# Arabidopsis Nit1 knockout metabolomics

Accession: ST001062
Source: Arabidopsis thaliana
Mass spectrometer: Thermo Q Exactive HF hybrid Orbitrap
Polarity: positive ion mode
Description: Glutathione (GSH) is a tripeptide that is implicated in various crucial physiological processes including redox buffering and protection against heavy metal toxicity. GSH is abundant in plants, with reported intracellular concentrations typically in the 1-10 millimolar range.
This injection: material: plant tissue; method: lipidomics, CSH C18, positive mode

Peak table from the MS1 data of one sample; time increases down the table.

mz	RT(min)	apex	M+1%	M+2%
225.1486	0.45	2.7e6	-	-
404.1918	0.45	2.7e6	18	-
174.0948	0.45	2.7e6	-	-
406.2075	0.45	2.6e6	-	-
195.0622	0.45	2.4e6	-	-
561.3051	0.45	2.4e6	27	-
133.1012	0.45	2.4e6	-	-
229.1547	0.45	2.4e6	-	-
535.1812	0.45	1.9e6	-	-
257.1021	0.45	1.7e6	-	-
432.2594	0.45	1.7e6	31	-
189.1275	0.45	1.7e6	-	-
305.1497	0.45	1.6e6	-	-
137.0962	0.45	1.6e6	-	-
564.2211	0.45	1.6e6	-	-
595.2501	0.45	1.5e6	-	-
503.3215	0.45	1.4e6	-	-
526.2652	0.45	1.2e6	-	-
321.1449	0.45	1.1e6	-	-
406.2442	0.45	1.1e6	-	-
416.2641	0.45	1.1e6	-	-
180.0689	0.45	1.1e6	-	-
162.0550	0.45	1.1e6	-	-
427.1368	0.45	1.1e6	-	-
365.1709	0.45	1.1e6	-	-
380.1918	0.45	1.1e6	-	-
369.1908	0.45	1.1e6	-	-
349.1262	0.45	9.9e5	-	-
610.2136	0.45	9.2e5	-	-
302.1236	0.45	9.1e5	-	-
191.1104	0.45	9.0e5	-	-
149.0962	0.45	8.9e5	-	-
323.2581	0.45	8.8e5	-	-
213.0905	0.45	7.8e5	-	-
180.1019	0.45	7.6e5	-	-
305.2476	0.45	7.6e5	-	-
163.1118	0.45	7.3e5	-	-
210.0619	0.45	7.1e5	-	-
573.2691	0.45	6.8e5	-	-
418.2070	0.45	6.6e5	-	-
147.0554	0.45	6.6e5	-	-
323.1244	0.45	6.6e5	-	-
151.0755	0.45	6.5e5	-	-
303.1343	0.45	6.5e5	-	-
227.1642	0.45	6.4e5	-	-
631.2762	0.45	6.3e5	-	-
147.0443	0.45	6.2e5	-	-
603.2821	0.45	6.1e5	-	-
778.2920	0.45	6.0e5	-	-
225.1122	0.45	6.0e5	-	-
401.1214	0.45	5.7e5	-	-
233.1683	0.45	5.5e5	-	-
307.2635	0.45	5.4e5	-	-
575.2829	0.45	5.4e5	-	-
338.1236	0.45	5.2e5	-	-
137.0599	0.45	5.2e5	-	-
165.1275	0.45	5.1e5	-	-
176.0708	0.45	5.0e5	-	-
335.1602	0.46	4.4e6	18	-
409.1835	0.46	3.2e6	17	-
133.0761	0.46	3.1e6	-	-
218.1211	0.46	2.0e6	-	-
172.1332	0.46	2.0e6	-	-
373.1162	0.46	1.5e6	-	-
235.1806	0.46	1.3e6	-	-
182.0812	0.46	1.2e6	-	-
543.3145	0.46	1.1e6	-	-
183.1016	0.46	1.0e6	-	-
191.0815	0.46	1.0e6	-	-
135.1169	0.46	9.1e5	-	-
220.1367	0.46	7.5e5	-	-
545.3306	0.46	7.5e5	-	-
813.2575	0.46	6.9e5	-	-
557.2726	0.46	6.8e5	-	-
229.1437	0.46	6.6e5	-	-
167.1068	0.46	6.5e5	-	-
285.1102	0.46	5.9e5	-	-
266.1501	0.46	5.8e5	-	-
165.0911	0.46	5.7e5	-	-
393.1895	0.46	5.3e5	-	-
539.1363	0.46	5.3e5	-	-
351.1554	0.46	5.3e5	-	-
388.2331	0.46	5.1e5	-	-
353.1346	0.46	2.2e6	-	-
166.0157	0.46	9.2e5	-	-
198.1490	0.46	8.6e5	-	-
209.0777	0.46	5.6e5	-	-
355.0640	0.47	4.1e6	-	-
240.0820	0.47	3.0e6	17	-
247.1840	0.47	2.5e6	-	-
381.1658	0.47	2.3e6	-	-
289.2309	0.47	1.6e6	-	-
200.0177	0.47	1.6e6	-	-
258.1338	0.47	1.2e6	-	-
144.0479	0.47	1.2e6	-	-
138.1279	0.47	9.7e5	-	-
182.0271	0.47	8.6e5	-	-
279.0631	0.47	7.4e5	-	-
217.9884	0.47	5.2e5	-	-
212.0919	0.48	1.5e6	-	-
